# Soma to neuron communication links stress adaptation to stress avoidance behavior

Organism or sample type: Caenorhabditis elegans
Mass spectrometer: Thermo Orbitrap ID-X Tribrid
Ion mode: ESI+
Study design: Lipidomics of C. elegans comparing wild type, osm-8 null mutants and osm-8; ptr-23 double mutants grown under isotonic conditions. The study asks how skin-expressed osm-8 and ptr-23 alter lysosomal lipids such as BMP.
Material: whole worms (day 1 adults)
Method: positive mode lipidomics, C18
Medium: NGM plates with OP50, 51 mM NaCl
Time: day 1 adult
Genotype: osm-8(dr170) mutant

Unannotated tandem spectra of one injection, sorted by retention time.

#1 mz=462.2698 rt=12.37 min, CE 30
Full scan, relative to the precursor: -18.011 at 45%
peak	m/z	Relative
1	88.112	100
2	87.085	82
3	87.077	72
4	286.947	70
5	147.993	68
6	166.122	67

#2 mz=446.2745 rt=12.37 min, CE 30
peak	m/z	Relative
1	88.112	100
2	400.825	76
3	159.182	75
4	383.880	74
5	160.088	66
6	289.782	64

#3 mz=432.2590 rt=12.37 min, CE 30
peak	m/z	Relative
1	88.112	100
2	102.115	46
3	81.950	45
4	54.977	44
5	99.043	43

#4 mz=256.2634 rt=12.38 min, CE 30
peak	m/z	Relative
1	256.264	100
2	77.474	19
3	234.019	18
4	60.460	15

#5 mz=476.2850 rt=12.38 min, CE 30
peak	m/z	Relative
1	83.218	100
2	371.907	86
3	97.065	71
4	68.090	69
5	149.530	69

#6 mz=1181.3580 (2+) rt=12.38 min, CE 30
peak	m/z	Relative
1	794.567	100
2	795.569	76
3	611.500	62
4	735.494	59
5	612.505	41
6	736.494	35
7	589.522	23
8	796.572	19
9	737.501	14
10	590.521	12

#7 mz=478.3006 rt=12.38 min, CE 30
peak	m/z	Relative
1	88.112	100
2	247.084	30
3	76.580	29
4	243.568	21

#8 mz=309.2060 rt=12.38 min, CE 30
peak	m/z	Relative
1	75.577	100
2	284.170	97
3	68.830	93
4	137.975	89

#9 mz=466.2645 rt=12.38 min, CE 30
peak	m/z	Relative
1	441.018	100
2	174.858	98
3	86.114	91
4	129.869	89
5	288.977	87
6	402.924	87

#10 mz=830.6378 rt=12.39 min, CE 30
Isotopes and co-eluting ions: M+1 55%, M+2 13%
peak	m/z	Relative
1	184.073	100
2	772.584	8

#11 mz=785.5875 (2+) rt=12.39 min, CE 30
peak	m/z	Relative
1	184.073	100
2	185.077	15
3	785.583	7
4	184.052	3
5	226.736	2

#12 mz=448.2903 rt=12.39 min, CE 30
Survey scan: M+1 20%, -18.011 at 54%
peak	m/z	Relative
1	88.112	100
2	136.462	39
3	101.738	39
4	246.971	38
5	57.875	37

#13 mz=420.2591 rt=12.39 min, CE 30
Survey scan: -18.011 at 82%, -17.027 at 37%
peak	m/z	Relative
1	181.545	100
2	318.311	96
3	94.266	95
4	141.440	93
5	54.234	86
6	83.855	82

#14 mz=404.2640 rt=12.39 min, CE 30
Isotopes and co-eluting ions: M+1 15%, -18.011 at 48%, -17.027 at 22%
peak	m/z	Relative
1	111.082	100
2	64.834	85
3	74.907	84
4	104.727	83
5	177.125	81

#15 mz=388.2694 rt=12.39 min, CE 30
peak	m/z	Relative
1	88.112	100
2	345.346	32
3	97.058	31
4	92.064	28
5	134.965	28

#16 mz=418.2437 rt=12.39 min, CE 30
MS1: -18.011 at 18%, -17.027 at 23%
peak	m/z	Relative
1	174.135	100
2	88.112	87
3	185.096	83
4	381.814	81

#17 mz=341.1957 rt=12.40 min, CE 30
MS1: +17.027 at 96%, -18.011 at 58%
peak	m/z	Relative
1	193.117	100
2	204.430	97
3	144.567	94
4	215.419	86

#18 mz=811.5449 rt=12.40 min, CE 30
peak	m/z	Relative
1	184.073	100
2	185.077	11
3	162.956	6
4	86.096	5
5	195.003	5
6	752.480	3
7	184.052	3

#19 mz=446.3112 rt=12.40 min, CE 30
peak	m/z	Relative
1	88.112	100
2	120.735	30
3	421.575	27

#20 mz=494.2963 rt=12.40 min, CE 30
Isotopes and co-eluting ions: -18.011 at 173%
peak	m/z	Relative
1	138.608	100
2	67.983	95
3	76.409	91
4	52.578	89
5	52.654	88
6	120.914	88
7	53.059	87

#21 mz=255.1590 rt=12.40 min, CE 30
peak	m/z	Relative
1	111.043	100

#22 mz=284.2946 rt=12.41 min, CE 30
peak	m/z	Relative
1	284.294	100
2	63.446	40
3	82.629	39
4	58.506	35

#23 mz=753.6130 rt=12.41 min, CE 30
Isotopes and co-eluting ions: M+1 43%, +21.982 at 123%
peak	m/z	Relative
1	184.073	100
2	86.096	3
3	613.520	3

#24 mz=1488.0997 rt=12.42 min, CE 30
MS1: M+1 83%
peak	m/z	Relative
1	184.073	100
2	772.588	12
3	1127.523	4
4	1065.765	4

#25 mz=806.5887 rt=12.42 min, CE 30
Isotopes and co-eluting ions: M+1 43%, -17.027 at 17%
peak	m/z	Relative
1	617.552	100
2	184.074	46
3	146.982	26
4	617.670	16
5	623.502	16
6	531.354	11

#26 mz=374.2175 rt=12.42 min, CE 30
peak	m/z	Relative
1	88.112	100
2	169.085	71
3	78.102	53
4	246.818	53

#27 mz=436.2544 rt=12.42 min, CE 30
peak	m/z	Relative
1	149.024	100
2	110.845	25
3	100.483	23
4	128.707	23
5	147.264	23
6	51.219	20

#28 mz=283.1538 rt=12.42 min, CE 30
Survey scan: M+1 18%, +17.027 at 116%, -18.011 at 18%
peak	m/z	Relative
1	123.081	100
2	86.908	97
3	208.338	95
4	68.294	94
5	70.576	93
6	50.926	80

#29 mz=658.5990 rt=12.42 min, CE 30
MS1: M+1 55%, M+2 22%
peak	m/z	Relative
1	89.060	100
2	133.086	84
3	246.945	38
4	172.072	35
5	370.804	32
6	209.811	32

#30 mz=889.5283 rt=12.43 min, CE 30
peak	m/z	Relative
1	184.073	100
2	504.347	19
3	300.015	13
4	490.330	10
5	301.014	9
6	772.578	7
7	504.263	6
8	598.199	4
